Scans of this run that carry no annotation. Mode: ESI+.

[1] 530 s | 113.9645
|mz|Abundance [%]|
|---:|---:|
|80.9323|5|
|81.0137|9|
|82.9957|6|
|83.0573|7|
|85.9438|7|
|86.9960|8|
|87.0467|5|
|90.9073|4|
|90.9494|20|
|91.0019|48|
|92.0004|18|
|100.0062|27|
|102.0112|9|
|103.0130|8|
|104.9525|7|
|108.9652|10|
|113.9646|100|

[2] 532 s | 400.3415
|mz|Abundance [%]|
|---:|---:|
|85.0287|11|
|86.0266|7|
|97.1033|7|
|125.0004|6|
|164.9853|6|
|180.9529|7|
|193.1986|6|
|206.9792|6|
|224.1039|6|
|240.0325|7|
|260.1310|8|
|296.1012|6|
|296.2634|6|
|318.8245|7|
|337.2075|15|
|338.0725|6|
|338.3406|12|
|343.2777|8|
|355.1707|7|
|360.0351|8|
|366.9961|15|
|400.3417|100|

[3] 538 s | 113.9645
|mz|Abundance [%]|
|---:|---:|
|90.9480|35|
|91.0022|79|
|91.9989|13|
|92.9435|10|
|93.0014|8|
|96.0815|10|
|100.0078|18|
|100.8713|5|
|101.0037|14|
|103.0113|14|
|106.9651|10|
|111.0109|13|
|113.9659|100|

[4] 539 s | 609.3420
|mz|Abundance [%]|
|---:|---:|
|170.9787|11|
|184.0769|22|
|200.1151|13|
|217.0718|13|
|221.1437|17|
|236.9343|16|
|295.2003|11|
|309.0670|17|
|320.1967|14|
|351.0137|16|
|356.9519|13|
|357.8915|12|
|360.9134|13|
|424.9937|11|
|459.0188|11|
|514.7863|11|
|547.1998|11|
|606.3487|18|
|606.3889|16|
|607.3218|17|
|607.3749|15|
|609.3375|100|

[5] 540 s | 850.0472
|mz|Abundance [%]|
|---:|---:|
|146.9665|7|
|161.1361|13|
|163.1455|8|
|203.0222|8|
|227.9224|12|
|228.9041|8|
|245.9371|13|
|277.9164|7|
|299.9294|7|
|306.9955|9|
|595.2752|8|
|623.0585|9|
|655.9624|7|
|676.1115|7|
|807.6501|8|
|807.9981|100|
|808.7576|9|
|808.9849|15|
|810.0228|8|
|813.3630|9|
|846.5204|8|
|850.0435|30|

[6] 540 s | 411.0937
|mz|Abundance [%]|
|---:|---:|
|97.1030|19|
|105.9402|15|
|165.0544|13|
|175.0258|12|
|181.0847|15|
|190.8825|14|
|215.0484|12|
|218.0977|15|
|222.1236|16|
|226.9685|18|
|292.8992|14|
|305.2632|15|
|313.9499|18|
|371.1959|18|
|374.0215|15|
|379.1828|12|
|381.1830|19|
|382.0099|17|
|386.8099|13|
|390.4274|16|
|394.9977|16|
|411.0931|100|

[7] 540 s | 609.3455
|mz|Abundance [%]|
|---:|---:|
|89.0630|17|
|104.1112|43|
|184.0733|36|
|211.1147|20|
|222.9888|15|
|245.0154|15|
|245.0548|15|
|267.1065|17|
|323.0285|15|
|332.3593|19|
|334.8691|14|
|406.8000|16|
|409.1935|14|
|421.1956|19|
|428.1123|15|
|428.2197|14|
|462.1080|18|
|535.0197|17|
|538.5494|15|
|606.3742|22|
|607.3345|31|
|609.3406|100|

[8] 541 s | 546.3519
|mz|Abundance [%]|
|---:|---:|
|109.1022|8|
|125.0009|10|
|142.9821|6|
|146.9816|25|
|175.0312|6|
|184.0702|12|
|265.9728|7|
|315.1135|6|
|341.3040|48|
|342.3093|10|
|386.9759|6|
|448.8505|6|
|476.3129|7|
|480.3322|6|
|487.2746|26|
|509.4824|6|
|511.5026|6|
|526.5103|6|
|526.9888|9|
|527.0137|9|
|543.3406|19|
|546.3525|100|

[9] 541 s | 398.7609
|mz|Abundance [%]|
|---:|---:|
|75.0068|25|
|85.0278|21|
|86.0980|24|
|151.0840|20|
|159.0480|30|
|177.0854|21|
|197.0626|20|
|215.0297|19|
|229.0602|19|
|269.0599|20|
|331.2166|25|
|337.2042|100|
|338.3454|35|
|338.6895|23|
|363.6507|25|
|367.0040|21|
|367.2002|21|
|369.6616|21|
|369.8745|26|
|378.0016|28|
|379.3170|23|
|397.1738|25|

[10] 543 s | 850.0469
|mz|Abundance [%]|
|---:|---:|
|88.0202|8|
|151.9429|6|
|165.9373|8|
|193.9988|7|
|230.9292|7|
|233.9587|7|
|245.9381|6|
|248.9151|6|
|313.2033|7|
|317.1845|8|
|322.9873|6|
|351.3539|7|
|352.7780|7|
|357.9592|10|
|377.2193|6|
|460.9937|8|
|543.9753|6|
|807.9986|100|
|809.0001|19|
|846.5511|6|
|848.3601|6|
|850.0533|22|

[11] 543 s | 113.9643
|mz|Abundance [%]|
|---:|---:|
|81.9992|29|
|90.9482|66|
|91.0029|81|
|92.0002|43|
|99.0085|11|
|100.0094|12|
|100.9443|11|
|101.0051|13|
|102.0109|15|
|103.0097|14|
|106.0287|14|
|111.0107|10|
|113.9642|100|

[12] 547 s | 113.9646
|mz|Abundance [%]|
|---:|---:|
|80.0497|7|
|81.9964|4|
|83.0627|14|
|84.0671|10|
|90.0024|15|
|90.9496|33|
|91.0023|59|
|100.0055|27|
|101.0062|9|
|108.9584|17|
|109.0130|12|
|112.0261|8|
|113.9637|100|

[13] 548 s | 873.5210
|mz|Abundance [%]|
|---:|---:|
|104.1089|3|
|175.1430|4|
|184.0741|5|
|205.0478|4|
|205.1428|4|
|219.0381|3|
|267.0862|3|
|303.1462|4|
|320.8989|4|
|332.8883|3|
|359.2077|3|
|407.0205|3|
|463.2156|4|
|552.2810|3|
|594.6347|4|
|659.4696|4|
|671.8732|3|
|821.8088|4|
|827.4560|4|
|869.5658|6|
|870.5436|4|
|873.5191|100|

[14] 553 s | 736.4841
|mz|Abundance [%]|
|---:|---:|
|103.0774|4|
|121.0682|4|
|133.0844|11|
|147.0998|5|
|184.0762|15|
|190.1187|5|
|193.0915|5|
|205.1084|9|
|233.1924|7|
|247.2110|5|
|277.2265|4|
|385.1838|6|
|533.5887|6|
|542.1790|5|
|546.3519|6|
|595.1197|5|
|595.3587|5|
|615.2509|5|
|669.3523|5|
|695.4227|5|
|734.4584|5|
|736.4828|100|

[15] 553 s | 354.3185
|mz|Abundance [%]|
|---:|---:|
|76.0270|17|
|95.0139|16|
|99.1192|16|
|107.0471|13|
|111.0447|13|
|131.0031|13|
|137.0603|13|
|137.0917|15|
|139.0783|16|
|184.0774|24|
|197.1115|15|
|200.0228|14|
|222.9966|14|
|223.0932|15|
|298.9000|19|
|300.1727|16|
|313.2899|27|
|321.2037|15|
|325.2436|17|
|331.3023|100|
|336.3339|14|
|350.0135|16|

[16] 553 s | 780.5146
|mz|Abundance [%]|
|---:|---:|
|146.9821|6|
|161.9525|5|
|183.1322|4|
|184.0260|5|
|184.0734|100|
|185.0749|5|
|233.1875|6|
|277.2161|10|
|343.1928|4|
|355.8596|6|
|380.2309|5|
|385.2895|8|
|453.7255|4|
|551.3082|4|
|575.1309|4|
|596.0208|4|
|597.4926|4|
|694.0126|10|
|694.9895|5|
|705.1230|4|
|736.0316|8|
|780.5121|23|

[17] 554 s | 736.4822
|mz|Abundance [%]|
|---:|---:|
|85.1026|21|
|89.0603|16|
|108.0531|15|
|133.0852|33|
|160.0568|16|
|184.0753|45|
|185.1118|24|
|190.8868|16|
|191.0948|16|
|199.0943|16|
|233.1886|45|
|234.1921|16|
|242.8784|15|
|251.1574|17|
|320.7633|17|
|328.8758|16|
|365.1887|19|
|397.1183|20|
|401.1988|16|
|458.7641|16|
|729.4883|17|
|736.4913|100|

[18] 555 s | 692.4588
|mz|Abundance [%]|
|---:|---:|
|87.0458|7|
|89.0615|14|
|121.0694|12|
|133.0866|10|
|149.0981|10|
|184.0719|6|
|196.1256|9|
|221.1527|7|
|233.1891|14|
|277.2074|9|
|278.2221|11|
|290.0963|11|
|309.1610|7|
|335.1911|6|
|375.1585|8|
|391.1345|6|
|447.2189|9|
|598.2782|11|
|618.3848|7|
|681.0411|7|
|690.1050|8|
|692.4589|100|

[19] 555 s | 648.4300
|mz|Abundance [%]|
|---:|---:|
|104.1050|5|
|114.1380|5|
|121.0667|6|
|133.0895|9|
|140.0442|7|
|149.1308|7|
|165.0914|6|
|184.0734|11|
|221.1537|5|
|233.1886|7|
|243.0819|8|
|277.2148|26|
|313.9412|6|
|421.1466|5|
|499.0807|5|
|575.4864|5|
|592.3523|5|
|603.4013|7|
|603.4396|7|
|613.1398|5|
|633.8752|5|
|648.4326|100|

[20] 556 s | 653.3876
|mz|Abundance [%]|
|---:|---:|
|101.0649|1|
|161.0506|1|
|184.0714|2|
|233.1866|1|
|248.1749|1|
|271.1166|2|
|277.2144|1|
|367.9367|1|
|394.1159|1|
|399.2859|1|
|408.7641|1|
|456.9552|1|
|500.8873|1|
|582.2902|1|
|607.3690|2|
|631.0759|1|
|649.4258|3|
|650.4353|2|
|650.6913|2|
|651.0844|2|
|651.4246|1|
|653.3887|100|

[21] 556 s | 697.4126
|mz|Abundance [%]|
|---:|---:|
|115.0799|4|
|129.8256|4|
|131.0705|4|
|133.0771|4|
|184.0700|4|
|215.1256|4|
|223.0943|4|
|237.1034|4|
|238.0278|5|
|271.1155|4|
|301.8714|5|
|303.8520|4|
|319.1213|4|
|375.1985|6|
|394.2894|4|
|405.6893|4|
|412.8817|4|
|478.9868|4|
|494.4481|4|
|590.9414|4|
|694.4608|5|
|697.4156|100|

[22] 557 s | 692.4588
|mz|Abundance [%]|
|---:|---:|
|89.0613|15|
|103.0768|16|
|104.1107|35|
|131.0071|16|
|168.9426|15|
|187.1453|15|
|201.1094|15|
|227.1296|15|
|279.8734|15|
|281.9018|15|
|337.1879|18|
|343.0580|16|
|413.0045|16|
|473.2136|16|
|563.6899|16|
|573.2852|17|
|639.3475|20|
|652.9802|17|
|670.3817|24|
|689.4357|16|
|690.4323|21|
|692.4609|100|

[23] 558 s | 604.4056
|mz|Abundance [%]|
|---:|---:|
|80.9461|4|
|89.0602|20|
|133.0939|7|
|163.0123|5|
|165.0921|5|
|233.1895|8|
|234.1956|5|
|253.1537|4|
|277.2155|15|
|317.1751|4|
|321.1700|4|
|321.2363|8|
|327.9328|6|
|377.8784|4|
|392.0126|4|
|440.0490|4|
|447.2608|5|
|543.2241|5|
|559.3848|6|
|559.6205|5|
|560.3751|5|
|604.4025|100|

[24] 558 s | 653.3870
|mz|Abundance [%]|
|---:|---:|
|80.9484|6|
|139.0109|7|
|141.9830|6|
|147.0801|6|
|151.9925|6|
|193.1608|5|
|258.1500|6|
|266.1517|5|
|297.1903|6|
|337.2379|7|
|343.1094|5|
|344.9416|5|
|449.0458|5|
|540.1679|5|
|557.8570|5|
|562.0274|6|
|593.5684|6|
|633.3784|5|
|650.4104|6|
|650.4433|6|
|651.3796|6|
|653.3865|100|

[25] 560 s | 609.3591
|mz|Abundance [%]|
|---:|---:|
|85.0687|3|
|175.0330|3|
|181.0925|3|
|182.9554|3|
|197.0758|3|
|215.0941|3|
|237.0877|5|
|244.9234|3|
|266.2213|3|
|266.8159|3|
|278.0618|4|
|327.2112|4|
|371.0995|3|
|392.9464|3|
|413.2570|4|
|420.8099|3|
|472.9574|3|
|526.8538|3|
|547.2863|4|
|590.8615|4|
|607.3315|3|
|609.3602|100|

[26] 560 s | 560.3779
|mz|Abundance [%]|
|---:|---:|
|111.0032|6|
|121.0648|25|
|133.0874|6|
|147.0799|16|
|168.0459|6|
|177.1156|6|
|189.0728|6|
|233.1863|8|
|253.1097|6|
|277.2148|6|
|278.2198|6|
|337.8856|8|
|351.1322|6|
|403.2290|7|
|463.1851|7|
|464.9288|6|
|478.3380|6|
|515.3512|11|
|515.3881|7|
|516.3585|9|
|519.0394|6|
|560.3821|100|

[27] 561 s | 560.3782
|mz|Abundance [%]|
|---:|---:|
|129.0919|6|
|133.0883|8|
|147.0119|7|
|149.0936|6|
|150.0993|5|
|163.1116|9|
|178.1147|7|
|181.0754|7|
|199.0596|5|
|205.1053|7|
|224.9655|6|
|233.1896|18|
|261.1484|6|
|277.2131|9|
|295.1037|6|
|386.1817|6|
|420.0699|8|
|478.3327|11|
|505.3318|6|
|515.3823|13|
|548.0847|7|
|560.3781|100|

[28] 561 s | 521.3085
|mz|Abundance [%]|
|---:|---:|
|102.0696|1|
|104.1073|3|
|135.0019|1|
|179.1071|1|
|183.0576|1|
|184.0766|11|
|218.0203|1|
|272.1553|1|
|284.8447|1|
|337.8641|1|
|339.8976|1|
|340.2364|1|
|356.1347|1|
|379.9325|1|
|399.2676|1|
|448.3049|1|
|476.2715|1|
|489.3108|1|
|498.4981|1|
|518.3528|1|
|519.3326|2|
|521.3074|100|

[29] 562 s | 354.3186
|mz|Abundance [%]|
|---:|---:|
|77.0062|52|
|98.0449|13|
|117.0742|29|
|137.0645|13|
|165.0097|13|
|177.0748|20|
|197.0637|13|
|203.0648|17|
|208.9714|17|
|235.9319|18|
|238.9127|13|
|240.9442|15|
|313.2901|17|
|314.2991|14|
|317.2877|13|
|331.3004|100|
|332.2452|18|
|332.3138|23|
|337.0135|13|
|337.1685|16|
|349.3192|25|
|352.1907|21|

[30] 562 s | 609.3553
|mz|Abundance [%]|
|---:|---:|
|142.1211|3|
|147.1057|5|
|163.9591|4|
|167.1019|4|
|184.0760|6|
|209.0279|4|
|261.1641|5|
|271.1224|4|
|328.9615|4|
|352.7845|4|
|374.9593|4|
|393.0412|4|
|461.9013|4|
|477.7543|4|
|538.5616|4|
|546.7157|4|
|572.9730|4|
|594.4897|4|
|596.6670|4|
|607.2691|5|
|607.3287|6|
|609.3510|100|

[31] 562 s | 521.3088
|mz|Abundance [%]|
|---:|---:|
|95.0468|1|
|104.1076|4|
|125.0002|4|
|136.0447|2|
|141.0526|1|
|184.0755|11|
|185.0720|1|
|189.0417|2|
|205.1527|1|
|227.1124|1|
|251.1319|1|
|271.1118|2|
|281.0577|1|
|332.1183|1|
|398.8307|1|
|409.1862|1|
|417.2943|2|
|418.9650|1|
|433.1849|2|
|507.4871|2|
|507.9968|1|
|521.3088|100|

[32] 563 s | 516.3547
|mz|Abundance [%]|
|---:|---:|
|106.9477|19|
|113.1365|20|
|121.0685|36|
|133.0886|59|
|165.0911|43|
|175.1460|19|
|184.0764|18|
|203.0441|19|
|208.9007|22|
|231.8611|25|
|239.1508|20|
|255.9608|20|
|263.1093|25|
|277.2190|27|
|292.7914|20|
|321.9946|19|
|359.1386|19|
|415.7190|27|
|462.2655|20|
|469.8626|20|
|513.3757|20|
|516.3558|100|

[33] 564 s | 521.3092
|mz|Abundance [%]|
|---:|---:|
|80.9465|2|
|104.1033|2|
|111.0827|2|
|125.0015|11|
|137.0572|2|
|158.9626|2|
|184.0742|15|
|188.9878|3|
|241.9873|2|
|263.1033|2|
|270.1856|3|
|312.2957|2|
|335.1811|2|
|375.6569|3|
|407.2235|3|
|419.7794|3|
|428.8849|2|
|460.4952|2|
|498.3793|2|
|498.4927|3|
|518.3646|3|
|521.3071|100|

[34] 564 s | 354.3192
|mz|Abundance [%]|
|---:|---:|
|95.0168|18|
|97.0677|11|
|109.1096|9|
|124.0869|9|
|131.0900|23|
|143.0012|9|
|149.1037|11|
|153.0922|15|
|176.9622|10|
|181.0836|13|
|238.8293|11|
|247.2057|17|
|295.0426|9|
|307.0300|11|
|313.2904|16|
|314.2826|14|
|331.2999|100|
|332.3034|30|
|333.3172|10|
|349.3127|15|
|352.3461|10|
|354.3183|47|

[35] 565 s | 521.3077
|mz|Abundance [%]|
|---:|---:|
|125.0019|4|
|165.0927|4|
|184.0713|23|
|185.0722|4|
|206.9870|3|
|212.1020|4|
|212.9155|5|
|317.8213|3|
|321.9245|3|
|331.8527|4|
|339.1122|3|
|348.9241|4|
|349.1986|3|
|411.0620|3|
|417.1453|3|
|419.1274|4|
|435.4992|3|
|470.7325|3|
|477.2137|3|
|498.4922|7|
|506.3194|3|
|521.3098|100|

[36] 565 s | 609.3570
|mz|Abundance [%]|
|---:|---:|
|170.0901|4|
|207.9616|5|
|227.0880|6|
|272.1578|5|
|277.1772|4|
|278.8958|4|
|279.1622|4|
|301.1467|4|
|301.2716|5|
|315.1635|4|
|337.2981|4|
|339.8860|5|
|343.9415|6|
|349.3507|4|
|426.9184|5|
|506.3098|5|
|511.2632|4|
|511.3168|4|
|537.9386|5|
|574.6771|4|
|606.8947|6|
|609.3615|100|

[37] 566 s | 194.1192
|mz|Abundance [%]|
|---:|---:|
|84.9662|9|
|91.0560|9|
|107.9629|19|
|113.9449|10|
|125.0239|10|
|130.9425|7|
|135.0442|38|
|138.0670|7|
|149.0107|8|
|150.9728|8|
|153.9500|15|
|155.9762|12|
|169.9608|8|
|170.9481|8|
|171.9640|6|
|194.1209|100|

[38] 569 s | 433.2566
|mz|Abundance [%]|
|---:|---:|
|111.0434|6|
|140.9880|5|
|157.0655|5|
|157.0869|7|
|163.0159|5|
|165.0878|5|
|167.0384|6|
|179.0046|6|
|228.9984|6|
|251.0787|6|
|306.9029|6|
|328.0122|5|
|335.1574|5|
|343.1612|6|
|345.1542|7|
|370.2005|6|
|381.1798|6|
|386.6917|5|
|393.2957|10|
|412.2731|6|
|413.2179|6|
|433.2579|100|

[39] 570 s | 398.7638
|mz|Abundance [%]|
|---:|---:|
|86.0960|15|
|116.9678|12|
|123.1169|14|
|140.9990|14|
|192.0845|14|
|193.0411|13|
|209.0407|13|
|230.9090|12|
|235.9734|14|
|237.1133|18|
|249.0969|13|
|268.0616|13|
|277.1440|13|
|320.2177|16|
|321.3199|26|
|337.2033|100|
|338.2000|16|
|338.3413|27|
|340.9909|13|
|353.2605|12|
|355.2236|20|
|375.7884|13|

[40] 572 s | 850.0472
|mz|Abundance [%]|
|---:|---:|
|177.0020|9|
|184.0724|13|
|187.0847|7|
|227.9251|10|
|244.9256|7|
|245.9406|12|
|248.9149|7|
|320.9258|7|
|348.9453|8|
|404.4710|8|
|502.3337|10|
|656.9937|7|
|675.9636|7|
|683.8900|8|
|782.3417|10|
|807.9979|100|
|809.0023|23|
|839.9886|8|
|847.2724|7|
|848.4486|9|
|848.5115|7|
|850.0364|20|

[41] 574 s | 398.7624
|mz|Abundance [%]|
|---:|---:|
|116.0257|15|
|123.0497|15|
|128.1106|17|
|146.9077|15|
|152.1510|15|
|156.0998|18|
|163.0147|52|
|190.9788|15|
|223.0182|18|
|232.9276|17|
|233.9039|20|
|237.8747|15|
|265.0654|17|
|280.1459|23|
|319.1942|15|
|331.2140|19|
|337.2025|100|
|338.1989|25|
|338.3512|16|
|341.1462|17|
|341.1998|16|
|374.1924|17|

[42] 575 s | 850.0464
|mz|Abundance [%]|
|---:|---:|
|115.9406|7|
|143.1105|9|
|184.0677|14|
|211.9450|6|
|222.9375|5|
|245.9331|7|
|299.0182|5|
|417.1816|6|
|432.9378|6|
|438.8174|6|
|476.0934|5|
|502.3250|11|
|577.7896|5|
|619.6012|5|
|675.9797|12|
|708.8579|5|
|807.9993|100|
|808.4713|5|
|809.0020|16|
|810.2435|5|
|844.5453|5|
|850.0522|12|

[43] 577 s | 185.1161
|mz|Abundance [%]|
|---:|---:|
|76.9285|14|
|92.9039|15|
|99.0829|16|
|113.9621|15|
|115.9674|28|
|124.0863|17|
|125.9547|15|
|132.9767|17|
|139.9903|16|
|142.9227|21|
|146.9585|19|
|160.9786|22|
|161.9839|16|
|163.1200|14|
|163.9628|32|
|166.9770|16|
|172.9801|23|
|178.9865|16|
|179.9839|26|
|180.0217|14|
|181.9478|14|
|185.1130|100|

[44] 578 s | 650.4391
|mz|Abundance [%]|
|---:|---:|
|86.0942|7|
|89.0602|6|
|125.0009|9|
|145.1012|8|
|164.9834|6|
|184.0743|100|
|185.0734|5|
|191.1437|6|
|209.0839|7|
|219.2342|6|
|228.0352|6|
|233.1894|5|
|282.8854|5|
|315.1424|6|
|410.0775|7|
|421.1050|5|
|494.7052|6|
|583.0276|6|
|590.8542|5|
|605.7507|5|
|648.4449|6|
|650.4368|50|

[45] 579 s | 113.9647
|mz|Abundance [%]|
|---:|---:|
|81.9962|9|
|85.9938|11|
|90.9500|28|
|91.0007|47|
|91.0354|5|
|92.0014|11|
|99.0059|10|
|100.0053|16|
|100.9419|8|
|101.0063|11|
|102.0108|9|
|104.0074|10|
|110.9913|6|
|113.9643|100|

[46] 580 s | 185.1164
|mz|Abundance [%]|
|---:|---:|
|75.0266|14|
|97.9706|19|
|101.9499|15|
|113.0250|14|
|114.9551|25|
|117.9781|15|
|122.9112|20|
|125.9659|18|
|139.9881|14|
|140.9956|20|
|143.0836|14|
|143.9219|16|
|145.9180|21|
|145.9561|26|
|153.9905|20|
|154.9688|15|
|160.9774|29|
|161.9720|16|
|164.9884|15|
|166.9858|21|
|178.9888|18|
|185.1159|100|

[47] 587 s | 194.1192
|mz|Abundance [%]|
|---:|---:|
|97.0687|7|
|108.9628|5|
|116.9673|6|
|119.0266|5|
|135.0471|53|
|136.0485|6|
|138.0544|7|
|140.9508|6|
|151.0971|10|
|151.9504|5|
|152.9328|4|
|153.1278|6|
|154.9367|7|
|160.0955|7|
|164.0597|9|
|167.0827|6|
|169.9574|9|
|171.0305|5|
|171.0914|6|
|178.9663|7|
|185.0651|6|
|194.1171|100|

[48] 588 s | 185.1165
|mz|Abundance [%]|
|---:|---:|
|85.0618|12|
|97.9740|16|
|101.9533|11|
|114.9571|7|
|115.9621|11|
|121.1064|20|
|132.9681|14|
|133.9740|9|
|136.9531|11|
|139.9904|13|
|140.9965|31|
|143.9566|6|
|144.9720|14|
|145.9575|14|
|153.9612|11|
|160.9765|7|
|161.9681|37|
|163.0659|18|
|164.9900|16|
|166.9855|25|
|185.1171|100|

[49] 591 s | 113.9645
|mz|Abundance [%]|
|---:|---:|
|80.9971|28|
|90.0002|8|
|90.9467|32|
|91.0031|17|
|92.0002|13|
|92.9510|17|
|99.0076|13|
|100.0072|11|
|100.9431|25|
|105.9427|8|
|108.0116|16|
|113.9653|100|

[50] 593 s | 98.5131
|mz|Abundance [%]|
|---:|---:|
|77.9992|45|
|86.0080|8|
|87.0057|100|
|88.0033|10|
|88.0232|12|
|96.0095|88|
|97.0112|36|

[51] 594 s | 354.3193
|mz|Abundance [%]|
|---:|---:|
|75.0268|19|
|95.0188|6|
|97.1008|12|
|101.0454|7|
|116.9640|11|
|147.0865|7|
|163.1225|7|
|205.0153|9|
|212.9818|7|
|245.2251|7|
|252.8396|7|
|295.2786|10|
|296.2809|10|
|303.1905|13|
|313.2899|43|
|313.3734|8|
|331.3047|100|
|332.3098|21|
|333.0795|8|
|333.3125|15|
|349.3120|24|
|354.3206|49|

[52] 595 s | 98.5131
|mz|Abundance [%]|
|---:|---:|
|77.9997|16|
|78.9988|16|
|82.9995|12|
|87.0061|100|
|88.0087|16|
|93.0019|14|
|96.0102|63|
|97.0100|81|

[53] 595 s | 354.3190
|mz|Abundance [%]|
|---:|---:|
|93.0382|13|
|95.0155|9|
|97.0662|7|
|100.0675|7|
|101.0454|12|
|103.0570|9|
|113.0784|10|
|117.0721|10|
|125.1151|7|
|131.0894|22|
|136.0881|7|
|147.0849|13|
|173.1310|6|
|227.0927|6|
|230.1549|8|
|295.2859|9|
|313.2892|33|
|331.3022|100|
|332.3035|44|
|349.3271|15|
|352.2142|9|
|354.3207|47|

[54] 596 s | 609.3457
|mz|Abundance [%]|
|---:|---:|
|89.0621|6|
|152.9846|5|
|208.0070|7|
|261.0587|6|
|283.2535|5|
|316.9823|6|
|327.1184|5|
|373.0728|8|
|434.2543|6|
|437.6658|5|
|494.9914|5|
|529.9953|7|
|530.3697|6|
|545.3008|6|
|549.9619|5|
|550.0687|7|
|573.9819|6|
|591.3666|7|
|606.3381|15|
|606.3882|5|
|607.3317|9|
|609.3501|100|

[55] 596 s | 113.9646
|mz|Abundance [%]|
|---:|---:|
|83.0582|9|
|87.9484|9|
|90.9490|22|
|91.0006|43|
|101.0071|15|
|102.0102|9|
|108.0122|9|
|108.9568|20|
|113.9640|100|

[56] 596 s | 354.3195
|mz|Abundance [%]|
|---:|---:|
|77.0081|20|
|80.0204|10|
|89.0423|18|
|93.0330|12|
|113.0803|15|
|117.0728|9|
|131.0918|31|
|147.0865|15|
|153.0552|10|
|221.1213|9|
|230.1472|14|
|254.2576|9|
|287.2340|11|
|311.1865|9|
|313.2937|67|
|314.2922|25|
|315.1420|10|
|323.1467|12|
|331.3034|100|
|332.3048|22|
|349.3096|16|
|354.3195|77|

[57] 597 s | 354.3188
|mz|Abundance [%]|
|---:|---:|
|75.0280|22|
|77.0081|8|
|81.0719|9|
|95.0169|20|
|113.0777|7|
|117.0752|12|
|131.0889|14|
|131.9346|5|
|137.0541|5|
|147.0822|9|
|228.9775|6|
|247.2141|4|
|295.2875|7|
|301.2887|4|
|313.2922|28|
|314.2953|5|
|331.3031|100|
|332.3059|22|
|333.3129|5|
|349.3009|6|
|350.3115|5|
|354.3195|35|

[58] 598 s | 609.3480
|mz|Abundance [%]|
|---:|---:|
|124.0802|9|
|131.1102|8|
|133.0701|12|
|133.0922|8|
|153.0464|10|
|184.0712|9|
|235.0220|18|
|240.0971|8|
|283.2693|8|
|305.0652|8|
|321.0833|8|
|341.0289|7|
|363.9823|8|
|369.8687|8|
|377.1565|7|
|385.0044|8|
|442.0942|10|
|444.7962|8|
|509.9881|8|
|530.7983|8|
|543.5450|8|
|609.3417|100|

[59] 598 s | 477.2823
|mz|Abundance [%]|
|---:|---:|
|87.0779|15|
|118.9961|20|
|127.0804|17|
|182.9474|18|
|197.0782|18|
|213.1813|16|
|251.0444|29|
|251.0864|18|
|261.0860|20|
|289.1394|17|
|295.1383|17|
|308.1086|16|
|321.6639|16|
|337.2006|27|
|363.1736|15|
|365.1576|16|
|399.2318|16|
|399.4601|22|
|405.0170|18|
|439.1555|16|
|447.3185|19|
|477.2780|100|

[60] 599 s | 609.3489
|mz|Abundance [%]|
|---:|---:|
|139.0780|9|
|150.9961|9|
|163.0194|8|
|177.0062|11|
|186.0146|8|
|199.0541|9|
|201.0202|9|
|249.1674|10|
|265.2530|8|
|265.8244|8|
|315.0674|9|
|339.8795|12|
|347.0639|8|
|350.1893|8|
|352.1719|8|
|457.9592|8|
|548.0001|10|
|571.0767|10|
|606.4199|10|
|607.3318|15|
|607.4089|13|
|609.3457|100|

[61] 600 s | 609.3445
|mz|Abundance [%]|
|---:|---:|
|123.0455|13|
|143.1036|12|
|163.0750|9|
|180.0912|10|
|206.8750|7|
|230.9168|7|
|235.1294|7|
|260.0512|9|
|279.2498|8|
|316.9945|8|
|324.9765|7|
|326.8673|7|
|343.8956|10|
|363.1031|12|
|417.3758|8|
|419.2365|7|
|461.0004|7|
|465.2150|7|
|499.4035|7|
|504.3346|8|
|607.3220|27|
|609.3458|100|

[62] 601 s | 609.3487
|mz|Abundance [%]|
|---:|---:|
|116.0822|6|
|123.0808|6|
|147.1011|6|
|152.9716|6|
|162.1239|9|
|174.0033|9|
|209.1290|7|
|250.9631|6|
|263.0287|8|
|265.1452|7|
|278.2475|16|
|293.0880|7|
|323.8835|6|
|348.7968|8|
|373.3224|7|
|393.2808|9|
|429.1780|6|
|525.6849|7|
|526.2293|7|
|589.3234|8|
|607.0405|9|
|609.3403|100|

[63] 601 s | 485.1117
|mz|Abundance [%]|
|---:|---:|
|82.0733|7|
|113.0621|8|
|197.1317|8|
|224.0678|7|
|225.0661|15|
|234.8781|9|
|237.0445|7|
|260.1512|10|
|298.1581|7|
|299.0594|7|
|300.1653|9|
|306.8985|8|
|319.2002|7|
|338.2371|7|
|342.9771|7|
|369.9194|7|
|386.8511|7|
|407.7525|8|
|426.9739|9|
|468.7924|7|
|479.3155|10|
|485.1116|100|

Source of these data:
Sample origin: Mus musculus
MS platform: maXis 4G
Study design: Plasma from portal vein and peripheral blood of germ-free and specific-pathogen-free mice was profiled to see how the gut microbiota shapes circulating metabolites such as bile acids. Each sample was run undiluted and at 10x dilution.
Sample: extract: methanol; material: peripheral blood plasma; dose: 10x dilution; setting: specific-pathogen-free
Project: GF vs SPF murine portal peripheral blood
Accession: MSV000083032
